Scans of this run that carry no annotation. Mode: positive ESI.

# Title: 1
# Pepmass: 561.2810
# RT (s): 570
(223.059 55)  (227.212 94)  (292.121 96)  (293.145 77)  (295.130 68)  (332.290 53)  (334.168 100)  (347.147 60)  (347.222 89)  (365.224 51)
(387.215 64)  (410.229 49)  (449.232 60)  (457.144 77)  (463.160 49)  (463.378 49)  (469.187 68)  (475.290 85)  (476.030 53)  (478.405 53)
(479.374 49)  (480.090 81)  (481.099 57)  (481.372 51)  (500.221 70)  (515.216 49)  (520.276 57)  (521.253 81)
//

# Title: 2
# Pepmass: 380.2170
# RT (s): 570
(95.086 74)  (109.100 65)  (121.106 67)  (123.118 82)  (133.088 51)  (133.099 49)  (146.097 41)  (147.116 41)  (149.137 55)  (151.146 49)
(163.098 55)  (195.064 47)  (200.123 63)  (206.154 55)  (218.105 59)  (248.137 51)  (252.267 51)  (277.091 49)  (277.113 47)  (278.010 55)
(293.181 49)  (298.146 51)  (299.137 49)  (320.262 100)  (339.280 49)  (340.225 74)  (357.283 86)  (363.238 47)
//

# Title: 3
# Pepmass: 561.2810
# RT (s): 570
(71.068 24)  (83.087 29)  (189.016 37)  (211.083 23)  (225.004 24)  (233.174 24)  (233.200 28)  (275.202 39)  (297.175 68)  (303.194 27)
(326.120 30)  (373.200 100)  (374.202 43)  (387.209 40)  (400.912 30)  (414.299 33)  (433.262 27)  (439.799 27)  (447.214 47)  (460.358 24)
(467.075 29)  (469.294 51)  (480.342 36)  (481.084 26)  (497.286 42)  (541.836 39)  (543.323 41)  (553.785 31)
//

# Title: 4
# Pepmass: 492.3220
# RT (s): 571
(141.019 8)  (174.139 8)  (181.061 10)  (204.038 11)  (218.062 10)  (219.071 12)  (265.134 9)  (270.242 25)  (285.012 28)  (285.817 12)
(294.224 9)  (307.236 10)  (310.317 17)  (326.352 12)  (339.067 12)  (353.073 13)  (363.250 9)  (367.079 10)  (367.093 18)  (369.102 100)
(369.124 34)  (370.107 26)  (371.096 21)  (371.111 13)  (410.129 62)  (411.136 12)  (411.158 17)  (452.273 16)
//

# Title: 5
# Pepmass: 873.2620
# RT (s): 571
(107.085 1)  (215.182 4)  (454.265 2)  (485.255 1)  (539.313 2)  (635.186 1)  (650.141 1)  (661.907 1)  (682.381 1)  (685.250 1)
(687.997 1)  (691.334 2)  (696.595 1)  (697.331 1)  (705.303 1)  (715.373 1)  (738.044 1)  (791.925 1)  (813.196 1)  (814.362 1)
(832.162 1)  (833.335 1)  (833.453 1)  (839.397 2)  (843.285 1)  (855.431 1)  (864.074 1)  (873.256 100)
//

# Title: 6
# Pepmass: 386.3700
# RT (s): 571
(84.054 80)  (154.883 78)  (159.111 57)  (166.138 94)  (167.078 55)  (170.942 43)  (179.088 43)  (199.101 49)  (200.137 43)  (203.116 86)
(220.128 45)  (222.972 98)  (247.105 53)  (259.136 55)  (264.010 100)  (273.225 47)  (298.344 75)  (299.351 47)  (305.893 67)  (307.068 47)
(313.103 59)  (314.239 57)  (314.335 45)  (327.198 47)  (328.149 47)  (345.206 53)  (347.214 61)  (379.133 51)
//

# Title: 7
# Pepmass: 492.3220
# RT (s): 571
(105.078 9)  (116.051 9)  (138.998 13)  (161.135 11)  (183.117 10)  (205.057 19)  (218.059 19)  (226.166 11)  (237.186 10)  (265.228 10)
(284.954 13)  (293.216 9)  (301.042 9)  (310.299 12)  (310.310 20)  (321.156 11)  (325.042 9)  (369.103 100)  (370.098 10)  (371.096 15)
(381.080 11)  (410.127 71)  (411.130 17)  (411.159 10)  (412.145 9)  (452.305 22)  (457.370 9)  (475.281 13)
//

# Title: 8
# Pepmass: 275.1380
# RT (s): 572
(81.069 15)  (108.047 10)  (109.099 9)  (117.029 10)  (117.077 30)  (127.007 13)  (129.076 8)  (135.119 9)  (137.112 9)  (139.053 26)
(145.010 13)  (145.019 59)  (151.113 10)  (152.061 21)  (161.105 14)  (162.068 16)  (163.146 11)  (183.076 24)  (189.044 100)  (189.128 9)
(205.089 39)  (215.023 9)  (226.089 12)  (227.049 9)  (233.071 42)  (234.069 9)  (257.148 9)  (259.141 14)
//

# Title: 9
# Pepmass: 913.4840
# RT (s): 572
(182.157 2)  (303.190 2)  (322.885 3)  (399.986 2)  (494.246 2)  (539.289 2)  (567.195 2)  (569.220 2)  (594.222 1)  (594.275 2)
(594.848 1)  (633.644 2)  (688.981 2)  (700.700 1)  (729.310 1)  (734.264 1)  (758.435 2)  (797.318 2)  (827.868 1)  (829.177 2)
(841.661 2)  (871.260 2)  (871.448 1)  (872.775 2)  (872.879 2)  (874.025 1)  (898.487 2)  (913.479 100)
//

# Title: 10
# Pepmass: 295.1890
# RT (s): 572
(55.056 44)  (56.050 29)  (81.075 37)  (83.049 28)  (91.056 44)  (93.072 61)  (95.092 35)  (109.039 51)  (123.122 81)  (127.028 72)
(133.073 29)  (135.122 100)  (138.043 32)  (156.092 33)  (160.080 29)  (161.135 42)  (163.147 56)  (171.120 33)  (178.078 42)  (189.173 44)
(190.176 39)  (193.102 50)  (207.066 29)  (217.129 32)  (239.138 32)  (253.099 34)  (254.154 28)  (268.235 42)
//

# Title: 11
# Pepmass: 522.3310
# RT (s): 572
(104.108 50)  (125.002 2)  (184.074 100)  (185.074 3)  (185.083 2)  (445.281 2)  (504.348 9)
//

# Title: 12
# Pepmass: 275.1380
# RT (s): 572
(98.067 32)  (100.991 19)  (100.998 21)  (119.079 15)  (123.118 17)  (130.047 15)  (139.050 100)  (145.017 76)  (145.027 62)  (147.114 26)
(148.110 15)  (154.124 15)  (161.065 83)  (171.116 28)  (176.103 20)  (183.078 47)  (184.099 22)  (189.043 82)  (192.134 15)  (205.096 27)
(215.061 24)  (217.068 15)  (220.119 21)  (233.070 90)  (233.082 41)  (247.129 16)  (248.127 24)  (261.146 22)
//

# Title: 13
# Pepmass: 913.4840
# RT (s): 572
(235.163 2)  (357.148 2)  (461.226 2)  (486.259 5)  (520.962 2)  (578.069 3)  (579.400 2)  (588.354 2)  (594.142 3)  (656.281 2)
(665.043 6)  (696.276 2)  (765.725 2)  (778.461 2)  (795.449 2)  (802.781 2)  (817.363 2)  (819.403 2)  (828.241 2)  (830.901 3)
(831.385 4)  (849.780 2)  (894.135 2)  (895.376 2)  (896.418 3)  (906.004 3)  (907.494 6)  (913.480 100)
//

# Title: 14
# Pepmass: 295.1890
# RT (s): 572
(83.092 100)  (95.049 44)  (95.088 64)  (107.085 49)  (109.067 57)  (109.101 77)  (119.093 40)  (121.098 83)  (125.046 37)  (133.106 44)
(135.113 52)  (137.138 58)  (139.120 32)  (149.119 32)  (152.076 57)  (152.156 37)  (159.115 44)  (163.147 44)  (165.134 33)  (170.050 37)
(171.115 35)  (223.134 33)  (225.093 37)  (231.939 35)  (245.230 62)  (267.236 57)  (280.144 37)  (295.192 88)
//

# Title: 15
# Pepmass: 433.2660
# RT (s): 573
(119.093 89)  (130.064 38)  (173.095 34)  (181.124 41)  (184.893 25)  (187.012 32)  (196.053 27)  (204.145 52)  (209.138 26)  (219.138 51)
(263.175 35)  (286.148 30)  (287.279 25)  (290.138 48)  (335.172 26)  (345.275 73)  (345.288 84)  (347.066 40)  (351.192 55)  (371.288 94)
(374.217 51)  (374.236 35)  (375.260 25)  (391.286 25)  (415.280 100)  (415.296 76)  (416.037 33)  (416.281 61)
//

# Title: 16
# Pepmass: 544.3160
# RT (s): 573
(86.100 4)  (104.109 50)  (104.116 13)  (105.112 5)  (146.980 5)  (177.167 3)  (191.123 4)  (223.874 4)  (227.155 6)  (305.105 3)
(333.175 3)  (339.290 8)  (357.154 11)  (394.134 3)  (431.322 3)  (445.362 4)  (454.304 7)  (484.217 4)  (485.266 100)  (485.304 4)
(486.259 9)  (486.273 11)  (491.332 4)  (495.287 11)  (497.304 3)  (516.268 3)  (521.863 4)  (527.373 3)
//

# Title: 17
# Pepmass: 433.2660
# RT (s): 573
(73.046 27)  (91.054 49)  (123.118 36)  (139.061 64)  (144.995 30)  (149.132 36)  (155.109 53)  (175.145 37)  (184.071 68)  (191.066 27)
(223.125 53)  (243.164 48)  (265.089 27)  (291.138 36)  (315.944 27)  (333.171 41)  (335.130 33)  (345.288 100)  (346.248 41)  (346.278 44)
(347.186 30)  (352.256 36)  (358.167 32)  (375.249 30)  (376.230 28)  (392.888 31)  (415.250 56)  (415.301 31)
//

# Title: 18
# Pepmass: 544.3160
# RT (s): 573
(91.059 13)  (104.098 10)  (104.106 64)  (104.114 27)  (105.107 11)  (131.074 13)  (146.984 21)  (195.103 10)  (212.193 8)  (252.141 9)
(263.089 7)  (266.181 10)  (327.185 8)  (333.175 9)  (347.099 8)  (388.032 7)  (407.166 9)  (408.366 7)  (451.240 10)  (454.274 10)
(485.254 31)  (485.271 100)  (486.272 59)  (495.278 39)  (496.282 9)  (524.786 10)  (526.209 15)  (544.320 27)
//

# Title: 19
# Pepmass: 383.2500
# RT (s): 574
(89.061 22)  (93.073 20)  (105.072 10)  (109.938 6)  (121.064 100)  (122.065 7)  (133.084 7)  (143.089 9)  (173.122 7)  (174.104 7)
(179.191 14)  (189.094 11)  (189.131 19)  (207.099 8)  (217.120 22)  (218.132 10)  (227.186 8)  (233.193 21)  (234.205 13)  (250.193 9)
(259.185 14)  (271.858 7)  (281.196 12)  (282.110 7)  (295.976 8)  (343.183 12)  (343.234 16)  (383.255 10)
//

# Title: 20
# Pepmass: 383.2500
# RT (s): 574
(71.061 9)  (89.063 19)  (93.069 13)  (119.047 11)  (121.061 39)  (121.070 100)  (133.084 13)  (135.115 10)  (142.942 10)  (161.057 12)
(165.093 10)  (203.116 13)  (207.117 16)  (208.133 9)  (217.121 12)  (217.131 13)  (233.193 11)  (261.045 22)  (275.116 14)  (291.183 11)
(311.234 13)  (324.212 9)  (343.154 37)  (343.228 33)  (356.170 9)  (361.683 9)  (366.254 15)  (366.307 10)
//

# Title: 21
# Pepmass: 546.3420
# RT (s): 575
(87.045 30)  (87.052 58)  (103.035 36)  (103.044 70)  (121.065 64)  (131.067 58)  (136.940 20)  (165.098 22)  (175.095 29)  (191.088 23)
(209.120 39)  (218.128 18)  (221.115 17)  (224.147 20)  (233.193 40)  (253.150 24)  (255.027 18)  (259.211 30)  (261.156 35)  (277.217 100)
(285.152 23)  (285.170 51)  (291.166 19)  (293.176 27)  (321.239 49)  (325.095 23)  (353.206 20)  (417.210 35)
//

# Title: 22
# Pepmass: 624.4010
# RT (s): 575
(99.994 100)  (105.908 35)  (123.045 38)  (158.818 34)  (184.073 80)  (201.059 51)  (217.052 39)  (237.101 45)  (237.146 32)  (247.098 34)
(310.144 32)  (312.161 45)  (337.147 35)  (357.158 34)  (363.257 49)  (365.150 70)  (371.180 68)  (398.793 62)  (409.178 35)  (419.213 44)
(424.193 41)  (430.906 37)  (463.392 41)  (469.230 37)  (482.272 35)  (487.979 82)  (524.910 48)  (607.303 34)
//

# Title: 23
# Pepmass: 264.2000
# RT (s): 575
(83.089 62)  (86.103 30)  (92.056 34)  (93.020 42)  (95.093 31)  (107.087 63)  (121.036 46)  (123.122 73)  (137.136 32)  (145.112 48)
(148.033 31)  (165.126 41)  (166.123 41)  (170.113 35)  (173.138 30)  (177.053 30)  (177.158 32)  (191.178 32)  (208.172 37)  (221.109 74)
(221.123 84)  (221.139 37)  (222.136 100)  (236.115 37)  (236.140 59)  (238.061 32)  (246.187 37)  (262.219 37)
//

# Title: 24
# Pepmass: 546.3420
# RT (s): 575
(87.043 14)  (103.040 100)  (121.066 14)  (131.080 11)  (135.088 25)  (165.092 51)  (165.104 11)  (173.106 14)  (175.099 34)  (179.110 11)
(191.094 11)  (197.118 9)  (204.160 11)  (233.190 21)  (233.198 14)  (234.193 23)  (246.205 15)  (261.228 9)  (266.088 11)  (277.219 35)
(279.174 13)  (285.166 30)  (315.164 10)  (362.171 10)  (382.977 9)  (393.060 26)  (502.107 9)  (546.338 12)
//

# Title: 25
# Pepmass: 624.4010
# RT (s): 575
(80.056 43)  (167.089 54)  (171.066 36)  (197.072 33)  (210.086 88)  (267.088 49)  (337.266 99)  (355.181 73)  (357.189 55)  (362.229 33)
(386.336 42)  (404.283 42)  (409.209 43)  (423.227 39)  (432.156 54)  (440.231 78)  (458.801 33)  (477.351 33)  (480.196 49)  (506.219 36)
(543.344 36)  (551.315 33)  (564.047 46)  (565.326 33)  (565.374 81)  (569.406 39)  (584.186 43)  (609.762 100)
//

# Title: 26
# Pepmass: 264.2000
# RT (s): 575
(81.073 24)  (93.070 22)  (98.988 42)  (121.096 36)  (136.996 26)  (149.026 86)  (152.109 23)  (155.013 22)  (160.060 32)  (161.140 22)
(166.122 43)  (172.126 23)  (174.070 38)  (178.081 34)  (180.136 24)  (193.107 36)  (220.127 31)  (221.122 63)  (222.122 45)  (222.134 100)
(234.125 41)  (234.139 77)  (235.124 23)  (235.137 45)  (236.148 22)  (249.062 35)  (249.153 74)  (250.067 28)
//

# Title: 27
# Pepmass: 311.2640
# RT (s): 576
(55.051 21)  (57.070 44)  (69.070 23)  (71.085 100)  (73.032 27)  (79.056 23)  (81.070 28)  (85.098 52)  (85.110 29)  (93.067 40)
(95.077 21)  (95.085 39)  (109.100 29)  (123.114 30)  (125.026 21)  (125.094 22)  (130.043 24)  (138.976 23)  (156.981 28)  (157.131 38)
(169.070 27)  (183.074 21)  (183.090 21)  (217.099 26)  (235.156 63)  (265.116 52)  (269.187 23)  (294.218 26)
//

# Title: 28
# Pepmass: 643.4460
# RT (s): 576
(73.063 4)  (85.101 13)  (85.109 4)  (88.048 6)  (89.059 39)  (89.067 16)  (99.118 3)  (133.086 100)  (134.087 9)  (141.161 11)
(141.171 14)  (177.105 11)  (177.113 27)  (185.191 4)  (201.082 5)  (212.150 4)  (221.139 10)  (225.083 4)  (273.243 4)  (301.077 7)
(315.169 3)  (366.215 6)  (453.163 4)  (458.264 3)  (459.279 5)  (461.877 3)  (514.088 9)  (545.452 3)
//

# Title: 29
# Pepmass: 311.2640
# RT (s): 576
(57.072 24)  (67.059 31)  (81.073 63)  (82.075 52)  (95.086 100)  (105.077 38)  (107.087 31)  (109.100 42)  (112.082 34)  (119.087 68)
(134.855 30)  (151.045 24)  (155.083 25)  (165.163 26)  (169.061 52)  (186.119 68)  (192.087 32)  (206.088 35)  (212.144 50)  (226.117 38)
(227.069 44)  (239.153 24)  (244.208 32)  (266.266 39)  (270.330 51)  (279.168 35)  (285.229 28)  (305.136 24)
//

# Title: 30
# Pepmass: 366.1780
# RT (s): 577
(85.101 18)  (88.043 22)  (105.070 34)  (110.031 18)  (112.113 100)  (114.030 26)  (121.097 22)  (159.118 55)  (171.088 24)  (178.100 20)
(191.106 46)  (195.865 19)  (197.082 33)  (210.007 20)  (221.042 19)  (223.110 19)  (228.151 38)  (243.216 20)  (255.089 19)  (265.188 28)
(267.223 22)  (279.126 23)  (279.144 20)  (302.025 20)  (325.199 19)  (325.213 33)  (349.194 48)  (350.278 20)
//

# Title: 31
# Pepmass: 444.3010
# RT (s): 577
(89.060 35)  (91.055 5)  (93.073 5)  (93.080 3)  (121.066 100)  (122.065 4)  (133.086 50)  (133.097 10)  (147.081 9)  (149.099 6)
(165.090 49)  (165.101 12)  (166.100 3)  (177.111 6)  (177.121 5)  (185.120 5)  (189.016 9)  (189.028 5)  (209.120 26)  (233.195 44)
(259.217 3)  (277.219 26)  (278.216 5)  (301.139 4)  (315.182 44)  (333.133 13)  (333.153 4)  (383.298 3)
//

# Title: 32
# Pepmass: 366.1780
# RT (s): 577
(95.086 27)  (98.061 46)  (115.061 27)  (123.089 70)  (132.083 27)  (135.040 31)  (146.965 40)  (154.058 27)  (155.002 37)  (159.121 100)
(163.153 29)  (167.066 32)  (170.041 35)  (176.963 27)  (208.137 54)  (218.886 36)  (221.081 64)  (240.171 33)  (249.201 29)  (268.144 35)
(274.201 79)  (285.201 35)  (313.042 28)  (326.223 58)  (330.206 28)  (338.362 59)  (343.724 45)  (350.292 35)
//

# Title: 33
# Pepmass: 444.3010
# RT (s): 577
(89.060 43)  (89.068 5)  (121.065 100)  (133.086 48)  (135.085 7)  (147.079 7)  (165.083 10)  (165.093 42)  (166.094 7)  (167.116 5)
(177.116 12)  (181.111 4)  (189.016 5)  (209.114 15)  (209.123 15)  (217.137 4)  (227.132 5)  (227.145 4)  (233.186 15)  (233.199 25)
(234.194 7)  (253.148 4)  (277.220 32)  (278.230 10)  (315.182 53)  (316.185 10)  (322.017 5)  (333.139 15)
//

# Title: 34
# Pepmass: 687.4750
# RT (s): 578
(85.103 15)  (89.058 62)  (117.086 10)  (133.084 74)  (133.091 100)  (141.162 10)  (141.171 22)  (161.120 10)  (177.109 11)  (227.218 10)
(229.134 8)  (253.148 16)  (265.161 10)  (267.724 8)  (343.132 9)  (344.222 96)  (345.224 10)  (355.235 8)  (363.229 8)  (371.183 8)
(403.841 8)  (421.237 11)  (427.208 7)  (445.118 8)  (532.320 10)  (611.264 12)  (628.370 10)  (671.614 15)
//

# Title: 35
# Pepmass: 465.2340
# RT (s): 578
(95.087 5)  (151.150 2)  (151.157 6)  (186.127 3)  (219.162 4)  (231.215 4)  (248.050 3)  (256.180 3)  (257.195 4)  (265.088 4)
(267.122 6)  (288.728 2)  (295.132 4)  (319.137 3)  (363.302 6)  (365.162 2)  (366.212 5)  (366.225 4)  (375.339 3)  (376.321 100)
(377.218 5)  (379.227 3)  (383.089 3)  (384.334 2)  (398.230 4)  (409.170 2)  (413.259 3)  (424.269 4)
//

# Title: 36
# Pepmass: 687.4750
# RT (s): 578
(71.085 11)  (85.102 7)  (87.042 13)  (89.061 64)  (115.077 6)  (117.092 25)  (131.073 11)  (133.088 100)  (133.096 22)  (134.087 12)
(141.163 11)  (175.099 14)  (177.110 24)  (177.120 28)  (178.120 6)  (185.183 7)  (185.190 6)  (221.147 8)  (224.171 6)  (245.289 5)
(273.244 12)  (344.217 6)  (344.238 17)  (345.224 6)  (525.379 7)  (633.315 19)  (647.270 7)  (651.946 11)
//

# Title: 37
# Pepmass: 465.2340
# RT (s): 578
(101.113 4)  (126.125 4)  (133.070 8)  (175.145 5)  (185.119 6)  (211.133 3)  (240.122 3)  (251.948 4)  (261.036 3)  (264.208 7)
(265.086 11)  (270.964 5)  (285.147 4)  (285.186 4)  (294.057 4)  (302.098 4)  (347.099 3)  (348.325 3)  (363.297 3)  (365.166 5)
(366.213 5)  (376.319 100)  (383.353 3)  (384.216 5)  (407.242 3)  (427.207 3)  (437.235 6)  (448.291 3)
//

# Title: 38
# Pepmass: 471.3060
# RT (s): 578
(89.061 44)  (119.054 6)  (120.091 6)  (121.064 100)  (121.074 18)  (122.074 5)  (133.086 39)  (133.107 5)  (145.069 7)  (147.078 8)
(147.086 12)  (165.093 43)  (177.109 11)  (177.120 9)  (195.130 5)  (209.121 8)  (233.192 45)  (271.168 5)  (277.217 43)  (278.216 9)
(282.178 10)  (326.198 8)  (349.161 7)  (349.179 14)  (371.163 7)  (373.162 6)  (390.193 17)  (431.259 6)
//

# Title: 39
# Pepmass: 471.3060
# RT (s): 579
(57.068 3)  (89.060 40)  (93.073 4)  (117.073 3)  (119.083 4)  (121.065 100)  (121.076 18)  (122.066 4)  (133.086 50)  (135.081 6)
(147.080 24)  (147.089 4)  (163.110 3)  (165.089 44)  (165.100 7)  (166.099 7)  (209.119 10)  (233.192 72)  (234.189 11)  (277.216 41)
(278.224 8)  (315.136 5)  (349.163 7)  (359.206 3)  (390.194 15)  (390.226 4)  (431.198 7)  (431.255 5)
//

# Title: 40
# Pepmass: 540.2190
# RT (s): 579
(83.089 49)  (89.063 53)  (95.094 59)  (118.070 82)  (147.076 51)  (204.187 78)  (210.088 69)  (266.109 55)  (277.228 84)  (303.142 92)
(319.096 55)  (343.092 61)  (343.196 59)  (371.169 82)  (371.195 57)  (371.990 49)  (386.990 55)  (394.286 53)  (430.959 100)  (431.282 57)
(431.319 63)  (437.242 51)  (458.375 61)  (480.227 49)  (495.278 53)  (499.216 80)  (522.427 100)  (524.430 69)
//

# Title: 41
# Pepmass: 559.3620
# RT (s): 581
(89.060 36)  (117.095 5)  (121.064 22)  (121.071 8)  (133.087 81)  (147.080 6)  (147.088 7)  (149.099 11)  (165.087 16)  (165.097 13)
(177.110 28)  (178.128 5)  (191.106 17)  (209.117 14)  (233.193 48)  (234.189 5)  (234.203 7)  (255.157 5)  (259.217 5)  (265.122 5)
(277.217 100)  (278.220 36)  (315.178 5)  (403.243 11)  (480.284 6)  (512.244 5)  (515.359 8)  (559.360 7)
//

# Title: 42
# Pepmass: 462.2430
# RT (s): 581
(124.081 39)  (133.084 84)  (173.108 57)  (185.102 41)  (196.125 45)  (233.065 38)  (237.130 42)  (238.107 38)  (243.122 36)  (244.206 35)
(261.044 88)  (262.059 74)  (262.125 45)  (275.166 48)  (292.181 100)  (337.110 39)  (337.184 41)  (352.204 41)  (366.185 36)  (375.329 41)
(381.243 55)  (385.221 70)  (427.296 36)  (427.328 72)  (440.240 39)  (445.286 55)  (445.325 35)  (445.337 40)
//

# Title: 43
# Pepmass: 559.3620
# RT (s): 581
(87.043 7)  (89.060 57)  (121.062 18)  (121.070 40)  (131.070 4)  (133.087 81)  (134.095 6)  (147.081 25)  (147.091 6)  (149.093 11)
(165.092 27)  (166.090 6)  (167.109 8)  (177.114 21)  (191.109 5)  (209.119 11)  (233.184 22)  (233.193 23)  (234.190 9)  (253.143 5)
(259.210 4)  (277.131 4)  (277.215 100)  (278.214 7)  (278.224 6)  (278.239 4)  (321.239 8)  (403.229 4)
//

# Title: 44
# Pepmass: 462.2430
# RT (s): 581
(80.052 34)  (89.061 100)  (102.069 31)  (113.060 36)  (133.081 53)  (133.089 61)  (181.159 51)  (233.152 47)  (243.105 34)  (251.120 31)
(261.042 37)  (291.178 40)  (296.150 39)  (310.194 33)  (311.184 36)  (320.166 31)  (321.173 34)  (332.122 33)  (348.146 34)  (366.167 53)
(403.282 94)  (404.293 44)  (417.155 36)  (421.258 46)  (427.211 37)  (444.346 40)  (445.292 53)  (462.250 60)
//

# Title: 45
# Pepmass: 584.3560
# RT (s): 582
(583.372 11)  (583.404 2)  (584.374 100)  (584.830 1)
//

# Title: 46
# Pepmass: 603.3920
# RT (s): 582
(87.045 4)  (89.061 47)  (121.065 19)  (121.071 10)  (123.077 4)  (131.073 4)  (133.087 90)  (133.097 12)  (134.091 3)  (147.077 4)
(147.087 8)  (149.096 6)  (165.091 23)  (167.111 5)  (177.114 29)  (191.108 6)  (209.117 3)  (209.127 4)  (211.140 4)  (233.191 37)
(233.206 9)  (277.218 100)  (278.222 10)  (303.230 4)  (321.247 6)  (444.358 5)  (491.281 3)  (603.399 3)
//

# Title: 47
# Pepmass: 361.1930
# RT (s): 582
(111.008 24)  (129.018 100)  (130.019 3)  (139.003 15)  (157.016 3)  (185.081 7)
//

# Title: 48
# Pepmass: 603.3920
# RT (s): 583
(87.049 3)  (89.060 45)  (89.065 19)  (121.065 17)  (121.071 9)  (131.069 7)  (131.076 3)  (133.086 100)  (147.081 9)  (149.103 3)
(165.091 18)  (166.092 3)  (175.096 3)  (177.111 15)  (177.119 9)  (191.110 3)  (193.117 3)  (209.117 6)  (221.140 3)  (233.189 42)
(234.199 8)  (259.209 4)  (275.242 3)  (277.216 99)  (278.219 7)  (278.232 3)  (321.240 6)  (603.400 4)
//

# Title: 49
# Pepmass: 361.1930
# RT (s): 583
(111.007 23)  (111.015 6)  (129.018 100)  (130.021 3)  (139.002 12)  (185.081 8)
//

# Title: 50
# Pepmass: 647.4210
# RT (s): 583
(87.043 8)  (89.059 42)  (89.066 10)  (121.064 11)  (123.083 4)  (131.066 4)  (131.075 8)  (133.087 100)  (134.101 4)  (147.082 9)
(149.099 4)  (165.089 14)  (166.092 4)  (175.102 6)  (177.108 15)  (177.116 22)  (178.115 4)  (193.128 6)  (209.116 4)  (233.190 40)
(234.188 6)  (234.201 5)  (235.132 5)  (259.206 8)  (265.168 5)  (277.218 95)  (278.221 15)  (321.240 11)
//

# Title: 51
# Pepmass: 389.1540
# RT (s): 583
(70.959 11)  (126.135 10)  (157.972 13)  (160.962 8)  (167.984 12)  (179.977 15)  (179.990 11)  (188.987 100)  (189.986 51)  (190.991 13)
(197.994 10)  (198.001 8)  (198.991 9)  (201.004 9)  (202.984 9)  (215.018 11)  (220.993 48)  (221.991 19)  (233.051 10)  (246.052 9)
(248.958 8)  (249.023 10)  (303.071 11)  (305.012 15)  (317.082 14)  (317.097 14)  (319.085 10)  (353.017 9)
//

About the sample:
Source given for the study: cover crops
Preparation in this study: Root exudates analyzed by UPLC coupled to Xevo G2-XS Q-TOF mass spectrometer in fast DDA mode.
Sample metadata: material: root exudate
Data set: CoverCrop RootExudates LCMS/MS DDA
Tags: cover crops
